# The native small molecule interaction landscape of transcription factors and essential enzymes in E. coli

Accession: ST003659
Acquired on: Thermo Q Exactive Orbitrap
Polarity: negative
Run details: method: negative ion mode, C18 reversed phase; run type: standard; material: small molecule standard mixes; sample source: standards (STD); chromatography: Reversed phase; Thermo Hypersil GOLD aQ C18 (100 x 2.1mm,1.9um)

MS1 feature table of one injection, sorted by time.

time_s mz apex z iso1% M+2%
316 632.874 4.6e4 - - -
317 442.842 6.9e4 - - -
317 433.846 6.6e4 - - -
317 554.844 6.1e4 - - -
317 331.022 6.0e4 - - -
317 342.944 5.1e4 - - -
317 910.726 4.5e4 - - -
318 592.846 6.7e4 - - -
318 654.810 6.2e4 - - -
318 429.917 5.8e4 - - -
319 382.857 5.6e4 - - -
320 327.254 1.0e5 - - -
320 506.836 7.1e4 - - -
320 778.758 6.5e4 - - -
320 526.830 6.1e4 - - -
320 802.758 4.8e4 - - -
321 278.923 1.1e5 - - -
321 431.090 8.8e4 - - -
321 385.296 5.3e4 - - -
322 325.274 7.9e4 - - -
322 664.775 6.7e4 - - -
322 668.789 6.3e4 - - -
323 295.946 8.9e4 - - -
323 462.865 7.8e4 - - -
323 346.963 6.5e4 - - -
324 299.222 1.0e5 - - -
324 316.911 5.3e4 - - -
325 540.828 1.2e5 - - -
325 329.160 6.2e4 - - -
325 540.809 6.0e4 - - -
325 532.840 5.6e4 - - -
326 397.332 9.8e4 - - -
327 834.713 7.9e4 - - -
327 792.738 7.1e4 - - -
327 312.904 6.0e4 - - -
328 432.909 1.2e5 - - -
328 636.836 1.0e5 - - -
328 169.437 9.4e4 - - -
328 521.082 8.2e4 - - -
328 764.794 8.1e4 - - -
328 244.946 7.9e4 - - -
328 638.833 7.9e4 - - -
328 650.851 5.9e4 - - -
328 788.779 5.8e4 - - -
328 207.011 5.4e4 - - -
328 474.900 4.7e4 - - -
329 689.778 7.7e4 - - -
329 819.736 6.1e4 - - -
330 514.863 7.3e4 - - -
330 410.889 6.6e4 - - -
330 204.987 5.6e4 - - -
331 638.776 9.9e4 - - -
331 279.908 6.5e4 - - -
331 346.002 5.8e4 - - -
332 341.306 1.0e5 - - -
332 225.185 1.0e5 - - -
332 736.781 1.0e5 - - -
332 341.269 9.0e4 - - -
332 776.759 6.7e4 - - -
332 458.922 6.1e4 - - -
332 407.192 5.6e4 - - -
333 262.981 5.4e4 - - -
334 530.840 7.9e4 - - -
334 538.830 7.3e4 - - -
334 491.833 5.7e4 - - -
335 607.826 8.3e4 - - -
335 395.316 8.3e4 - - -
335 690.775 6.2e4 - - -
335 507.877 5.3e4 - - -
336 413.327 1.1e5 - - -
336 614.794 7.9e4 - - -
337 293.914 6.6e4 - - -
337 329.160 5.7e4 - - -
337 200.988 5.2e4 - - -
338 672.797 1.1e5 - - -
338 164.969 9.1e4 - - -
338 536.816 8.6e4 - - -
338 722.768 7.9e4 - - -
338 461.873 6.6e4 - - -
338 174.894 6.6e4 - - -
338 359.945 6.2e4 - - -
338 732.817 5.9e4 - - -
338 542.897 5.8e4 - - -
339 343.143 1.2e5 - - -
339 266.890 8.6e4 - - -
339 456.840 7.7e4 - - -
339 526.830 6.5e4 - - -
339 416.899 5.8e4 - - -
340 605.808 1.1e5 - - -
340 361.943 6.0e4 - - -
340 431.228 5.6e4 - - -
341 408.873 1.1e5 - - -
341 468.858 6.6e4 - - -
341 391.936 6.5e4 - - -
341 273.134 5.3e4 - - -
341 191.945 1.1e5 - - -
341 298.156 6.5e4 - - -
341 346.963 6.2e4 - - -
341 462.850 6.1e4 - - -
341 530.879 6.1e4 - - -
342 323.941 9.3e4 - - -
342 578.828 7.4e4 - - -
342 494.858 7.2e4 - - -
343 778.757 8.6e4 - - -
343 651.819 8.4e4 - - -
343 492.878 7.0e4 - - -
343 810.768 6.3e4 - - -
343 570.820 6.3e4 - - -
344 356.087 8.5e4 - - -
344 376.878 7.8e4 - - -
344 425.326 5.8e4 - - -
345 264.934 1.1e5 - - -
345 720.786 8.2e4 - - -
345 719.789 7.5e4 - - -
345 355.285 7.2e4 - - -
345 175.016 6.8e4 - - -
345 619.862 6.5e4 - - -
345 738.744 6.4e4 - - -
345 252.916 5.7e4 - - -
346 410.869 1.1e5 - - -
346 820.733 1.0e5 - - -
346 344.906 8.7e4 - - -
346 553.830 8.4e4 - - -
346 668.789 8.4e4 - - -
346 704.755 8.3e4 - - -
346 524.869 6.9e4 - - -
346 560.850 5.2e4 - - -
348 565.832 9.7e4 - - -
348 922.745 9.1e4 - - -
348 620.859 8.0e4 - - -
348 538.829 7.3e4 - - -
349 223.028 1.0e5 - - -
349 410.888 7.4e4 - - -
349 666.828 6.0e4 - - -
350 702.809 1.1e5 - - -
350 910.725 6.0e4 - - -
350 407.192 5.4e4 - - -
351 448.886 1.1e5 - - -
351 736.782 1.0e5 - - -
351 239.201 9.2e4 - - -
351 554.844 6.8e4 - - -
351 357.191 5.9e4 - - -
352 394.102 1.2e5 - - -
352 560.850 7.5e4 - - -
352 341.196 5.3e4 - - -
353 780.771 1.1e5 - - -
353 734.764 1.1e5 - - -
353 506.836 8.8e4 - - -
353 325.275 7.6e4 - - -
353 558.835 7.6e4 - - -
353 689.778 7.5e4 - - -
353 508.838 7.2e4 - - -
353 346.963 6.5e4 - - -
353 749.799 5.7e4 - - -
354 750.761 8.8e4 - - -
354 576.829 7.2e4 - - -
354 461.873 6.9e4 - - -
354 215.051 6.8e4 - - -
354 261.953 6.6e4 - - -
354 650.851 6.2e4 - - -
354 403.197 6.0e4 - - -
355 367.321 9.9e4 - - -
355 296.881 9.1e4 - - -
355 244.946 8.3e4 - - -
355 504.914 7.6e4 - - -
355 503.862 6.6e4 - - -
355 298.156 6.6e4 - - -
355 601.864 6.5e4 - - -
355 442.842 5.6e4 - - -
355 649.854 5.0e4 - - -
356 618.862 1.2e5 - - -
356 439.378 1.0e5 - - -
356 313.238 7.4e4 - - -
356 776.811 6.5e4 - - -
356 387.202 5.9e4 - - -
356 459.122 7.7e4 - - -
356 551.869 6.2e4 - - -
357 508.873 8.2e4 - - -
357 369.300 6.6e4 - - -
358 834.713 7.6e4 - - -
358 591.830 7.0e4 - - -
358 734.782 6.7e4 - - -
359 598.817 1.1e5 - - -
359 654.810 6.8e4 - - -
359 592.845 6.4e4 - - -
359 454.861 6.0e4 - - -
360 802.757 8.3e4 - - -
361 762.777 1.0e5 - - -
361 594.804 5.9e4 - - -
361 379.321 5.5e4 - - -
362 651.795 8.5e4 - - -
363 649.855 8.2e4 - - -
363 765.776 7.8e4 - - -
363 614.793 7.5e4 - - -
363 749.800 6.5e4 - - -
363 764.797 6.0e4 - - -
363 690.776 5.6e4 - - -
364 818.735 1.1e5 - - -
364 446.870 8.5e4 - - -
364 546.855 7.5e4 - - -
